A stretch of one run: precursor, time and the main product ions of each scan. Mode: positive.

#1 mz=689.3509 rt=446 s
m/z  Abundance
81.071  93
102.990  89
165.883  92
236.106  101
252.042  95
500.400  98
549.500  232
551.869  112
554.488  113
689.351  9999

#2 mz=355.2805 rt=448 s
m/z  Abundance
91.059  1710
93.038  2313
95.016  6199
117.075  3038
131.090  1719
218.872  3822
308.900  9999
309.903  1770
315.235  3935
331.306  2506

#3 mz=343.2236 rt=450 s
m/z  Abundance
105.034  1037
163.075  1057
173.135  413
240.236  1509
241.237  321
299.202  376
301.146  483
302.149  616
304.265  551
343.223  9999

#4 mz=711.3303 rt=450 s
m/z  Abundance
259.007  231
276.813  187
478.342  222
597.432  2202
598.446  300
631.376  2783
632.392  1152
711.332  9999

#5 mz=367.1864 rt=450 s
m/z  Abundance
173.013  1003
174.992  830
177.008  756
189.008  1019
197.060  1450
303.147  1616
321.157  1759
323.159  770
327.229  9999
328.233  1495

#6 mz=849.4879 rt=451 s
m/z  Abundance
81.071  882
83.087  781
95.086  1387
109.103  417
123.118  420
285.247  721
299.258  9999
300.261  2263
523.472  2766
524.475  1237

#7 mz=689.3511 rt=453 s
m/z  Abundance
236.778  107
509.614  123
549.495  352
591.398  143
643.201  146
689.351  9999

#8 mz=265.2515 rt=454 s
m/z  Abundance
81.071  7796
83.086  6780
95.086  9999
97.103  6180
98.985  4242
109.102  6234
121.101  4719
135.119  3977
220.910  4321
247.246  6489

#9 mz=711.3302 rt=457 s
m/z  Abundance
91.923  359
157.161  267
208.225  299
228.262  275
358.375  282
597.430  2859
631.376  2741
632.392  1423
711.333  9999

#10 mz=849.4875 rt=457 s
m/z  Abundance
81.071  765
83.087  650
85.102  703
95.087  1189
109.102  644
285.245  572
299.258  9999
300.261  2274
523.472  2859
524.475  1241

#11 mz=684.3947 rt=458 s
m/z  Abundance
91.058  130
401.214  1285
402.226  317
441.252  121
569.274  288
569.317  330
569.402  9999
570.405  4748
571.404  983

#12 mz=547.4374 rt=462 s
m/z  Abundance
91.059  374
95.087  341
109.102  352
209.052  9999
210.053  2339
211.048  388
293.148  1761
294.148  446
304.271  337
461.335  671

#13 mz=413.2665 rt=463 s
m/z  Abundance
85.077  652
95.087  402
107.087  353
119.086  9999
123.025  350
301.146  1377
313.208  942
327.232  436
372.832  330
376.326  1378

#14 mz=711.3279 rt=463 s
m/z  Abundance
107.105  311
259.002  452
291.953  305
327.227  337
338.966  294
597.432  3081
631.377  4470
632.298  347
632.393  1728
711.333  9999

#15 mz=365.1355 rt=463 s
m/z  Abundance
109.103  609
121.102  439
174.789  530
184.890  929
303.235  727
308.051  568
321.210  553
325.219  2920
339.226  857
365.136  9999

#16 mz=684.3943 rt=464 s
m/z  Abundance
85.103  113
401.214  1008
402.218  389
441.250  114
568.397  126
569.316  381
569.402  9999
570.405  4692
571.403  986

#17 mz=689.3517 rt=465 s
m/z  Abundance
125.037  95
258.711  104
263.044  98
332.770  103
549.494  214
610.412  121
689.350  9999

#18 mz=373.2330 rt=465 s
m/z  Abundance
81.071  475
90.978  6406
95.087  469
109.103  426
310.687  403
327.194  847
327.227  9999
328.229  3054
359.302  466
373.237  2370

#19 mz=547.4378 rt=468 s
m/z  Abundance
91.059  364
106.073  279
126.969  276
183.906  294
209.048  9999
210.052  1440
293.146  1421
294.147  372
461.337  1017
547.436  1827

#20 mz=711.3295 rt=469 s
m/z  Abundance
89.061  236
103.081  211
259.006  235
503.228  202
543.159  343
597.433  2053
631.373  2593
632.377  1506
690.930  221
711.333  9999

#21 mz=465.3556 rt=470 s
m/z  Abundance
85.102  282
89.061  352
171.139  529
432.235  294
465.354  9999

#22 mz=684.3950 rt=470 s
m/z  Abundance
85.102  111
359.034  101
401.214  1009
402.218  438
441.253  251
569.402  9999
570.405  4699
571.405  1082

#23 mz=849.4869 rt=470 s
m/z  Abundance
81.071  871
83.087  761
95.086  1686
97.102  688
111.118  458
285.247  453
299.258  9999
300.261  2580
523.471  3401
524.473  1709

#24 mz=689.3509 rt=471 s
m/z  Abundance
85.102  125
149.999  105
176.992  109
384.804  106
384.862  113
408.684  113
549.500  489
591.393  184
594.940  118
689.351  9999

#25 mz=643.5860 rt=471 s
m/z  Abundance
153.005  653
155.021  1418
171.014  9999
172.015  586
199.989  292
225.038  298
349.132  297
391.313  1831
392.313  353
518.170  297

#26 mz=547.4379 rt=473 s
m/z  Abundance
81.071  263
91.059  349
95.087  358
165.907  257
209.048  9999
210.048  1598
211.047  297
293.142  1791
461.336  435
462.340  420

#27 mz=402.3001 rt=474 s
m/z  Abundance
129.019  1142
133.067  5663
141.091  1963
171.138  1949
185.084  734
189.130  2175
273.148  9999
274.152  2059
329.210  5209
330.214  1256

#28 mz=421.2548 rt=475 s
m/z  Abundance
80.949  544
127.113  2400
149.025  622
171.138  8754
172.144  1649
195.126  447
375.251  5502
376.259  1517
377.272  417
421.258  9999

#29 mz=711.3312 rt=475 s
m/z  Abundance
259.004  321
503.223  223
548.170  233
583.187  350
597.430  2510
598.448  849
631.374  2907
632.392  1252
693.610  213
711.332  9999

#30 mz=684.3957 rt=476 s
m/z  Abundance
89.061  121
359.033  126
401.214  1054
402.225  390
427.235  129
441.254  265
569.317  381
569.402  9999
570.406  5131
571.404  1232

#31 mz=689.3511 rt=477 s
m/z  Abundance
128.988  90
134.992  74
222.218  82
248.742  84
259.145  92
417.360  113
549.488  778
689.351  9999

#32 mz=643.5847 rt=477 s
m/z  Abundance
89.061  420
153.004  446
155.020  2080
171.014  9999
172.016  1197
173.013  353
391.313  1608
392.316  630
407.311  413
451.961  355

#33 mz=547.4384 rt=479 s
m/z  Abundance
91.059  250
119.086  2829
209.048  9999
210.052  1680
211.047  301
293.141  1171
294.147  264
461.338  811
462.339  632
547.436  1142

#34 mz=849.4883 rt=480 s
m/z  Abundance
81.071  1202
83.087  403
85.103  684
95.086  1980
97.103  846
109.103  754
299.258  9999
300.261  2213
523.473  3112
524.486  1236

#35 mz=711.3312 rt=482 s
m/z  Abundance
89.061  185
136.127  193
543.151  218
595.438  189
597.431  1830
598.444  407
631.378  2778
632.384  1435
692.613  229
711.332  9999

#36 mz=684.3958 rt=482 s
m/z  Abundance
85.102  108
89.061  113
91.059  195
401.214  1004
402.227  223
441.251  187
569.274  272
569.402  9999
570.405  4672
571.405  926

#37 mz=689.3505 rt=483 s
m/z  Abundance
107.123  101
460.237  98
549.492  399
689.351  9999

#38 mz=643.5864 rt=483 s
m/z  Abundance
120.968  299
153.005  382
155.021  2185
171.014  9999
172.016  943
222.852  242
389.295  301
391.313  1315
392.314  329
643.586  1612

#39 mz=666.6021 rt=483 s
m/z  Abundance
153.003  1027
155.019  2234
171.014  9999
172.017  1153
391.305  2049
392.308  668
569.402  3337
570.406  1312
643.587  1625
644.591  1023

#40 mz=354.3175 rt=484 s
m/z  Abundance
79.022  3706
93.037  5117
95.016  9999
97.103  2070
117.073  6122
131.089  6166
308.900  6493
309.906  1960
313.292  3029
331.302  4558

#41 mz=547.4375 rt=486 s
m/z  Abundance
91.059  255
119.087  250
209.048  9999
210.049  2035
211.048  667
211.067  221
293.142  1618
294.148  589
461.330  1028
462.341  198

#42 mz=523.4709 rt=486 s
m/z  Abundance
81.071  5380
83.087  2702
85.103  3010
95.087  7211
97.103  2671
109.103  3171
111.119  2486
123.118  2114
507.422  842
523.470  9999

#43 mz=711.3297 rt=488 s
m/z  Abundance
313.957  213
523.480  366
554.974  211
597.434  2098
631.375  3064
632.378  1302
672.883  232
692.609  388
693.620  276
711.333  9999

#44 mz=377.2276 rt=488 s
m/z  Abundance
83.087  503
89.061  1244
95.086  386
100.077  704
135.118  475
155.012  472
156.138  9999
157.144  1359
235.866  377
331.265  521

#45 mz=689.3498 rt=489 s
m/z  Abundance
85.931  91
158.983  106
512.698  112
549.499  571
553.066  107
638.519  131
689.351  9999

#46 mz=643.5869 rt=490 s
m/z  Abundance
89.061  318
120.967  321
153.006  881
155.021  1752
171.016  9999
172.016  1092
173.012  520
391.306  1568
536.806  227
643.584  1218

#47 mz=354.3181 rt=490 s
m/z  Abundance
75.027  1964
79.022  3989
93.037  6000
95.016  9999
117.073  6010
131.089  6205
308.900  5483
309.901  1838
313.292  3364
331.303  4819

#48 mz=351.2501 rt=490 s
m/z  Abundance
80.949  755
81.071  1660
83.087  629
95.087  1661
97.103  735
109.103  1903
121.102  635
230.144  4309
305.251  3242
351.250  9999

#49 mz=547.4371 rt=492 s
m/z  Abundance
91.058  344
95.087  228
119.087  336
209.048  9999
210.052  1842
211.048  851
293.142  2240
294.145  461
461.333  991
462.337  292

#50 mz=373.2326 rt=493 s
m/z  Abundance
90.977  6625
91.058  330
149.134  156
327.191  465
327.227  9999
328.230  2456
332.256  1450
333.264  204
357.071  190
373.235  2450

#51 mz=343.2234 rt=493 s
m/z  Abundance
83.087  308
90.978  517
105.034  737
123.118  198
163.078  1087
240.232  2214
241.239  514
299.196  1193
302.149  375
343.223  9999

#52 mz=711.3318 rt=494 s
m/z  Abundance
259.003  222
467.419  189
503.230  216
597.431  2719
598.446  268
631.375  2993
632.382  1675
692.616  907
693.617  320
711.332  9999

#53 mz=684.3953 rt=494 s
m/z  Abundance
401.214  1091
402.225  271
441.250  114
569.317  406
569.402  9999
570.405  4506
571.404  1052

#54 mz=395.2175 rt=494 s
m/z  Abundance
116.972  4594
173.013  5205
174.992  7284
177.006  5546
189.006  9940
331.178  9999
333.172  3725
349.194  8324
349.241  3423
351.184  3564

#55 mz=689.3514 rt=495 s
m/z  Abundance
81.071  79
89.061  98
142.852  105
241.213  107
521.172  153
549.421  97
549.499  533
591.396  137
620.867  113
689.351  9999

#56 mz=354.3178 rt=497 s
m/z  Abundance
75.027  2065
79.022  5488
93.037  7006
95.016  9999
117.073  6249
131.090  6113
308.900  7226
313.298  3530
315.196  2401
331.303  4897

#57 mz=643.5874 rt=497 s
m/z  Abundance
153.006  917
155.007  293
155.019  2258
171.014  9999
172.017  1274
315.193  230
391.306  1870
392.315  631
575.471  284
643.584  1648

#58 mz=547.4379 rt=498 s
m/z  Abundance
91.059  402
209.048  9999
210.049  1638
211.048  490
211.067  137
293.142  1459
294.149  481
461.331  865
462.337  215
547.435  1269

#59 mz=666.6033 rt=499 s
m/z  Abundance
153.005  964
155.019  2082
171.014  9999
172.017  1006
391.305  1985
392.308  790
569.402  1887
570.404  745
643.587  1601
644.589  998

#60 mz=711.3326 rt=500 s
m/z  Abundance
202.047  221
463.193  252
576.372  209
596.429  255
597.435  2298
631.375  3462
632.378  1612
692.608  854
693.611  343
711.332  9999

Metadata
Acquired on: Q Exactive
Study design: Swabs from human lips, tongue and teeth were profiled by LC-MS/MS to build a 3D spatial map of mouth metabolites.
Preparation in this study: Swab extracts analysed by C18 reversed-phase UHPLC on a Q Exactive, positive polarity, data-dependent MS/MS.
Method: C18 RP-UHPLC, Q Exactive, positive mode
Run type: standard
Project: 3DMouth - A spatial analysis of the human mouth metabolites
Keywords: Human, Swab, Mouth, Teeth
Repository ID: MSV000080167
